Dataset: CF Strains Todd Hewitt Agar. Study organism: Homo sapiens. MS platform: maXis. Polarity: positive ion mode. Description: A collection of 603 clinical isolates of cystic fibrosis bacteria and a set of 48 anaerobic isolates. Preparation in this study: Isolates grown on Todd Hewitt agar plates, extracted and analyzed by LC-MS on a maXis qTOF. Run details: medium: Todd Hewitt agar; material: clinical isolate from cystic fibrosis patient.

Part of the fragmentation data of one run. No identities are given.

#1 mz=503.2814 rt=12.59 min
m/z 503.2801 (100%) / 176.0630 (26%) / 457.2807 (26%) / 437.1934 (23%) / 135.0022 (18%) / 258.7823 (17%) / 162.9990 (16%) / 445.2009 (14%) / 200.0022 (13%) / 437.2193 (13%) / 437.2545 (13%) / 134.0151 (13%) / 501.3567 (13%) / 226.9546 (13%) / 172.0332 (13%) / 427.4294 (12%) / 102.0874 (12%) / 216.0353 (12%) / 245.0893 (12%) / 259.9252 (12%) / 132.9861 (11%) / 254.9876 (11%) / 188.0905 (11%) / 200.0669 (11%) / 254.2453 (11%) / 270.9691 (11%) / 399.2359 (11%) / 442.3658 (11%)

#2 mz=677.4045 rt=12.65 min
m/z 677.4047 (100%) / 270.9796 (22%) / 135.0062 (18%) / 90.9745 (16%) / 95.0832 (15%) / 444.2570 (15%) / 528.1468 (15%) / 373.1730 (15%) / 473.9700 (15%) / 675.4423 (15%) / 662.2505 (13%) / 675.3151 (13%) / 87.0415 (13%) / 241.9557 (13%) / 357.1469 (13%) / 675.5202 (12%) / 304.9718 (12%) / 567.3286 (12%) / 633.4266 (12%) / 122.9844 (12%) / 208.9471 (12%) / 511.5672 (12%) / 404.0395 (11%) / 509.3440 (11%) / 551.2412 (11%) / 271.9906 (11%) / 281.2646 (11%) / 470.9040 (11%)

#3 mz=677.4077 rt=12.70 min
m/z 677.4069 (100%) / 135.0025 (39%) / 370.2028 (24%) / 538.3877 (23%) / 675.5433 (21%) / 117.0998 (17%) / 675.4583 (17%) / 341.8916 (17%) / 416.2094 (17%) / 664.1141 (16%) / 163.0027 (16%) / 322.9662 (16%) / 313.2702 (15%) / 609.5015 (15%) / 270.9805 (15%) / 406.8736 (15%) / 167.9662 (15%) / 675.3498 (14%) / 240.2642 (14%) / 391.9715 (14%) / 473.1802 (14%) / 537.3954 (14%) / 552.3947 (14%) / 255.1590 (14%) / 575.3304 (14%) / 300.0104 (13%) / 545.9194 (13%) / 105.9146 (13%)

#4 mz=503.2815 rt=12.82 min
m/z 503.2801 (100%) / 457.2708 (26%) / 130.1628 (20%) / 283.1580 (19%) / 167.1581 (17%) / 301.2925 (15%) / 500.5037 (14%) / 458.2755 (13%) / 501.3458 (12%) / 295.1833 (11%) / 461.8497 (10%) / 420.0627 (10%) / 399.2386 (10%) / 411.2639 (10%) / 437.2121 (9%) / 501.3891 (9%) / 488.4843 (9%) / 500.3302 (9%) / 459.2857 (8%) / 458.3362 (6%)

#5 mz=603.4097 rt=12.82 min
m/z 537.3943 (100%) / 603.4023 (56%) / 538.4001 (19%) / 263.0815 (14%) / 117.0524 (12%) / 300.2238 (12%) / 600.5432 (11%) / 539.4034 (10%) / 329.2194 (10%) / 283.1714 (9%) / 537.4603 (9%) / 582.3895 (9%) / 547.3645 (9%) / 559.2765 (9%) / 535.4401 (9%) / 336.9727 (9%) / 601.5361 (9%) / 446.9130 (9%) / 371.2245 (8%) / 445.3300 (8%) / 324.7404 (7%) / 473.2967 (7%) / 475.3358 (7%) / 463.7229 (7%) / 599.6471 (7%) / 538.6096 (6%) / 599.5303 (6%) / 458.3234 (6%)

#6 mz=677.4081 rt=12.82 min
m/z 677.4070 (100%) / 538.3992 (31%) / 539.4035 (24%) / 537.3923 (20%) / 215.9034 (14%) / 634.4624 (14%) / 631.5015 (13%) / 166.0825 (13%) / 539.4957 (13%) / 607.3828 (13%) / 541.3813 (12%) / 566.7035 (12%) / 497.2712 (11%) / 286.7587 (11%) / 538.0653 (11%) / 636.4318 (10%) / 425.9503 (10%) / 125.1299 (10%) / 539.6481 (10%) / 495.4553 (10%) / 283.2650 (9%) / 524.5936 (9%) / 632.4021 (9%) / 550.5084 (9%) / 574.7390 (8%) / 656.4922 (8%) / 497.8166 (8%) / 675.4473 (8%)

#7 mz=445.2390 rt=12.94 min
m/z 445.2346 (100%) / 399.2322 (29%) / 341.1933 (16%) / 443.2869 (11%) / 176.0641 (9%) / 101.0672 (8%) / 175.9553 (8%) / 401.2343 (8%) / 443.4225 (8%) / 443.3319 (7%) / 283.1543 (7%) / 378.3590 (7%) / 399.4604 (6%) / 117.0930 (6%) / 170.9599 (6%) / 238.9620 (6%) / 420.4818 (5%) / 399.2975 (4%)

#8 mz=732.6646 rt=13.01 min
m/z 687.5906 (100%) / 688.5931 (71%) / 686.5900 (25%) / 706.6171 (13%) / 689.6021 (11%) / 607.5230 (10%) / 89.0799 (9%) / 81.0865 (8%) / 402.2967 (8%) / 661.3745 (8%) / 315.3505 (7%) / 730.6949 (7%) / 181.1996 (7%) / 599.4786 (7%) / 313.3456 (7%) / 140.1009 (7%) / 692.5546 (7%) / 594.7225 (6%) / 493.9116 (6%) / 647.6061 (6%) / 255.2057 (6%) / 688.7195 (6%) / 695.2255 (6%) / 133.1140 (6%) / 205.1484 (6%) / 676.2438 (6%) / 687.7135 (6%) / 687.7598 (6%)

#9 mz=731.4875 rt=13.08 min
m/z 686.4378 (100%) / 687.4395 (90%) / 688.4449 (16%) / 685.4276 (10%) / 689.4553 (6%) / 727.9578 (4%) / 101.0932 (4%) / 728.4633 (4%) / 686.5612 (3%) / 688.5204 (3%) / 607.3947 (3%) / 87.0417 (3%) / 551.3239 (3%) / 624.8442 (3%) / 195.0034 (3%) / 618.0698 (2%) / 671.4280 (2%) / 687.1070 (2%) / 437.0827 (2%) / 216.9296 (2%) / 582.8782 (2%) / 605.0032 (2%) / 564.3107 (2%) / 695.4946 (2%) / 250.9302 (2%) / 366.0045 (2%) / 607.4457 (2%) / 685.0726 (2%)

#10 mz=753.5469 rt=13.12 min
m/z 753.5490 (100%) / 607.3958 (30%) / 497.3015 (27%) / 663.4578 (24%) / 551.3295 (21%) / 195.0017 (18%) / 686.4378 (18%) / 685.4309 (18%) / 608.4141 (17%) / 498.3000 (16%) / 183.0673 (16%) / 229.1404 (15%) / 89.1055 (15%) / 176.0643 (15%) / 87.0532 (14%) / 286.2516 (14%) / 313.2662 (14%) / 480.0385 (14%) / 712.3913 (14%) / 90.0896 (14%) / 95.0680 (14%) / 163.9079 (13%) / 433.0295 (13%) / 439.1944 (13%) / 537.4033 (13%) / 579.9138 (13%) / 582.9913 (13%) / 750.4286 (13%)

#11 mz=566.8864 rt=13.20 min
m/z 226.9512 (100%) / 158.9628 (65%) / 90.9781 (31%) / 167.9736 (13%) / 125.9382 (12%) / 190.9387 (12%) / 381.8706 (12%) / 226.8730 (12%) / 163.0531 (12%) / 140.1472 (12%) / 285.2354 (12%) / 565.2982 (11%) / 277.0559 (11%) / 320.9752 (11%) / 227.9762 (11%) / 292.2956 (11%) / 312.3263 (11%) / 162.9948 (10%) / 227.9525 (10%) / 294.9287 (9%) / 342.9319 (9%) / 243.8391 (9%) / 461.7766 (9%) / 487.2937 (9%) / 542.3940 (8%) / 564.5374 (8%) / 564.5705 (8%) / 200.9501 (8%)
